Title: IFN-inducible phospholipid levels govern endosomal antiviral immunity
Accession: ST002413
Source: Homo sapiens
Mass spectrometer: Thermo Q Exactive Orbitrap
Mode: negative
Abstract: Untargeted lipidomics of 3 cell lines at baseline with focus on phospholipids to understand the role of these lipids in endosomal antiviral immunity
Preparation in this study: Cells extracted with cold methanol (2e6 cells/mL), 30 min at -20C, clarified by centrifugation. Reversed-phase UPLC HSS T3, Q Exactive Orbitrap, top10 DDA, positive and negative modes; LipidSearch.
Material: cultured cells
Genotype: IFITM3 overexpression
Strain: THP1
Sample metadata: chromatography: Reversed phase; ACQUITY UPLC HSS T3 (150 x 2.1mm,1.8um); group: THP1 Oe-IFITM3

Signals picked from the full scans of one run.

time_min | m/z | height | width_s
4.63 | 167.1439 | 1.3e4 | 4
4.67 | 313.1825 | 8.2e3 | 3
4.67 | 248.1413 | 5.2e3 | 26
4.67 | 309.1468 | 4.8e3 | 25
4.67 | 182.9503 | 4.6e3 | 80
4.69 | 365.2196 | 6.0e4 | 3
4.69 | 319.2138 | 1.2e4 | 4
4.70 | 379.2354 | 1.3e5 | 4
4.70 | 387.2882 | 9.8e4 | 3
4.70 | 150.0668 | 2.1e4 | 6
4.70 | 207.1393 | 7.8e3 | 56
4.70 | 357.3139 | 4.7e3 | 2
4.71 | 341.2822 | 1.0e4 | 4
4.72 | 246.9820 | 6.2e3 | 15
4.73 | 150.0667 | 2.2e4 | 3
4.73 | 297.1704 | 4.5e3 | 5
4.74 | 162.9395 | 4.8e3 | 4
4.76 | 473.2201 | 1.5e4 | 10
4.77 | 307.1599 | 3.0e4 | 4
4.77 | 459.2045 | 8.4e3 | 3
4.77 | 202.0299 | 4.7e3 | 5
4.78 | 313.2399 | 1.0e4 | 9
4.78 | 399.2767 | 8.7e3 | 8
4.78 | 268.2374 | 6.0e3 | 7
4.78 | 291.0088 | 4.6e3 | 13
4.81 | 235.1346 | 6.1e3 | 58
4.82 | 243.1974 | 3.7e4 | 5
4.82 | 523.1147 | 1.6e4 | 5
4.82 | 221.1551 | 1.4e4 | 4
4.82 | 182.8565 | 1.0e4 | 7
4.82 | 359.0856 | 9.9e3 | 88
4.82 | 297.1711 | 8.7e3 | 9
4.82 | 315.8952 | 8.5e3 | 7
4.82 | 467.1120 | 7.8e3 | 5
4.82 | 253.1454 | 6.2e3 | 25
4.82 | 293.1774 | 5.1e3 | 17
4.82 | 186.1216 | 5.0e3 | 22
4.82 | 272.8615 | 4.9e3 | 12
4.82 | 254.9984 | 4.8e3 | 10
4.82 | 296.2608 | 4.8e3 | 21
4.82 | 192.9114 | 4.6e3 | 16
4.84 | 347.1887 | 5.4e4 | 5
4.84 | 238.9134 | 5.0e4 | 7
4.84 | 323.1075 | 4.7e4 | 5
4.84 | 185.1546 | 4.6e4 | 642
4.84 | 180.8593 | 4.4e4 | 5
4.84 | 243.9003 | 4.2e4 | 5
4.84 | 200.8589 | 4.0e4 | 6
4.84 | 423.1386 | 3.6e4 | 5
4.84 | 309.1544 | 3.4e4 | 26
4.84 | 216.8540 | 3.3e4 | 5
4.84 | 405.0674 | 3.1e4 | 5
4.84 | 428.0930 | 3.0e4 | 5
4.84 | 385.1085 | 2.9e4 | 5
4.84 | 316.8909 | 2.9e4 | 7
4.84 | 161.9132 | 2.8e4 | 6
4.84 | 150.0667 | 2.7e4 | 8
4.84 | 415.1399 | 2.4e4 | 5
4.84 | 363.1261 | 2.3e4 | 4
4.84 | 178.8587 | 2.2e4 | 5
4.84 | 441.1113 | 2.0e4 | 5
4.84 | 325.1044 | 1.9e4 | 5
4.84 | 442.1094 | 1.9e4 | 5
4.84 | 177.8597 | 1.9e4 | 6
4.84 | 429.1556 | 1.9e4 | 5
4.84 | 173.1181 | 1.8e4 | 33
4.84 | 407.1610 | 1.8e4 | 5
4.84 | 174.8607 | 1.8e4 | 8
4.84 | 212.8496 | 1.6e4 | 6
4.84 | 150.8890 | 1.5e4 | 5
4.84 | 197.0932 | 1.5e4 | 6
4.84 | 585.2922 | 1.4e4 | 5
4.84 | 377.1628 | 1.4e4 | 4
4.84 | 179.8600 | 1.4e4 | 5
4.84 | 366.1011 | 1.4e4 | 5
4.84 | 349.1312 | 1.4e4 | 5
4.84 | 210.8488 | 1.3e4 | 5
4.84 | 176.8587 | 1.3e4 | 6
4.84 | 198.9046 | 1.3e4 | 4
4.84 | 182.8614 | 1.2e4 | 6
4.84 | 258.9017 | 1.2e4 | 5
4.84 | 300.1535 | 1.1e4 | 19
4.84 | 209.8498 | 1.1e4 | 5
4.84 | 170.8329 | 1.1e4 | 6
4.84 | 217.8540 | 1.1e4 | 6
4.84 | 284.1962 | 1.0e4 | 5
4.84 | 166.0982 | 1.0e4 | 7
4.84 | 158.9714 | 9.4e3 | 7
4.84 | 225.1245 | 9.4e3 | 5
4.84 | 180.8557 | 9.0e3 | 7
4.84 | 371.1638 | 8.8e3 | 5
4.84 | 505.1424 | 8.7e3 | 5
4.84 | 214.8517 | 8.7e3 | 6
4.84 | 162.9340 | 8.3e3 | 17
4.84 | 224.1408 | 8.0e3 | 6
4.84 | 403.1287 | 7.7e3 | 7
4.84 | 188.0828 | 7.7e3 | 9
4.84 | 201.8592 | 7.4e3 | 7
4.84 | 201.1134 | 7.1e3 | 11
4.84 | 257.1518 | 7.0e3 | 10
4.84 | 208.8490 | 6.9e3 | 8
4.84 | 171.9575 | 6.7e3 | 17
4.84 | 232.0622 | 6.6e3 | 11
4.84 | 214.8469 | 6.6e3 | 7
4.84 | 228.1692 | 6.1e3 | 5
4.84 | 230.9868 | 5.6e3 | 9
4.84 | 154.0618 | 5.1e3 | 13
4.84 | 216.0135 | 4.7e3 | 13
4.87 | 265.5978 | 2.1e4 | 6
4.87 | 464.1283 | 1.8e4 | 5
4.87 | 206.8511 | 9.9e3 | 7
4.87 | 315.2552 | 6.7e3 | 9
4.87 | 179.8566 | 6.5e3 | 7
4.87 | 181.0869 | 5.6e3 | 36
4.87 | 475.2014 | 5.0e3 | 9
4.89 | 239.8721 | 4.9e3 | 22
4.90 | 319.2293 | 6.7e3 | 3
4.91 | 310.2402 | 7.7e3 | 44
4.91 | 617.2754 | 5.4e3 | 3
4.91 | 229.1098 | 5.2e3 | 13
4.92 | 206.9806 | 5.1e3 | 30
4.92 | 213.0157 | 4.9e3 | 29
4.92 | 203.0940 | 4.6e3 | 5
4.93 | 255.2476 | 5.8e3 | 6
4.93 | 355.1132 | 5.6e3 | 5
4.94 | 307.0790 | 8.5e3 | 23
4.96 | 150.0667 | 1.6e4 | 5
4.96 | 297.1716 | 7.7e3 | 17
4.96 | 398.2354 | 5.4e3 | 3
4.97 | 299.1601 | 1.7e4 | 26
4.97 | 150.0555 | 4.8e3 | 73
4.98 | 179.7157 | 5.5e3 | 26
4.98 | 293.2499 | 4.9e3 | 24
4.98 | 397.0797 | 4.6e3 | 21
4.99 | 358.2073 | 7.3e3 | 3
4.99 | 289.0883 | 5.7e3 | 27
5.00 | 365.1418 | 1.1e4 | 20
5.01 | 211.0634 | 5.0e3 | 20
5.03 | 569.3203 | 9.0e3 | 5
5.03 | 299.0821 | 6.5e3 | 6
5.04 | 299.1500 | 5.0e4 | 25
5.04 | 150.0668 | 2.5e4 | 8
5.04 | 555.3062 | 6.0e3 | 7
5.04 | 509.2987 | 5.0e3 | 3
5.04 | 382.1322 | 2.3e4 | 17
5.04 | 194.0824 | 2.3e4 | 4
5.04 | 321.1754 | 1.9e4 | 6
5.06 | 297.1367 | 8.3e3 | 16
5.07 | 445.2017 | 4.1e4 | 4
5.07 | 431.1854 | 2.6e4 | 4
5.07 | 448.1763 | 1.4e4 | 4
5.07 | 319.2292 | 8.2e3 | 16
5.07 | 222.1254 | 5.5e3 | 10
5.08 | 197.1549 | 6.2e4 | 5
5.08 | 617.2757 | 1.0e4 | 4
5.08 | 421.1573 | 9.1e3 | 4
5.10 | 277.1855 | 1.2e4 | 28
5.11 | 359.2932 | 1.3e4 | 9
5.11 | 255.0888 | 4.8e3 | 18
5.12 | 345.2773 | 6.3e3 | 8
5.13 | 209.1550 | 5.2e3 | 217
5.13 | 451.3084 | 4.9e3 | 3
5.14 | 569.3201 | 7.6e3 | 3
5.15 | 505.2594 | 7.7e3 | 3
5.16 | 284.2244 | 1.3e4 | 3
5.18 | 275.1700 | 1.2e4 | 5
5.19 | 282.9589 | 6.2e3 | 40
5.21 | 296.2325 | 9.2e3 | 7
5.21 | 416.0236 | 6.0e3 | 35
5.23 | 158.9778 | 5.1e3 | 37
5.25 | 150.0667 | 2.2e4 | 11
5.27 | 569.3205 | 1.4e4 | 4
5.27 | 555.3042 | 6.5e3 | 3
5.28 | 295.2291 | 4.0e4 | 7
5.28 | 186.1580 | 6.3e3 | 24
5.31 | 529.2594 | 6.4e3 | 3
5.33 | 191.0939 | 5.0e3 | 9
5.34 | 505.2593 | 1.3e4 | 3
5.34 | 255.2476 | 5.7e3 | 6
5.36 | 337.2070 | 4.3e4 | 3
5.36 | 394.1532 | 2.5e4 | 3
5.36 | 298.2400 | 2.1e4 | 4
5.36 | 182.9502 | 6.7e3 | 28
5.36 | 243.1609 | 6.0e3 | 52
5.36 | 164.3173 | 5.9e3 | 4
5.36 | 377.1629 | 5.2e3 | 3
5.38 | 391.1787 | 8.7e3 | 3
5.38 | 293.2136 | 8.0e3 | 13
5.38 | 343.2297 | 5.2e3 | 3
5.39 | 501.1365 | 1.0e4 | 10
5.39 | 255.2199 | 6.8e3 | 31
5.39 | 246.9820 | 5.9e3 | 38
5.39 | 158.9777 | 5.2e3 | 14
5.40 | 323.1698 | 3.8e4 | 30
5.40 | 275.1700 | 1.2e4 | 4
5.41 | 279.1647 | 1.2e5 | 3
5.41 | 247.1712 | 5.3e3 | 6
5.42 | 502.1400 | 5.1e3 | 6
5.42 | 342.1302 | 5.1e3 | 22
5.43 | 271.2290 | 3.9e4 | 6
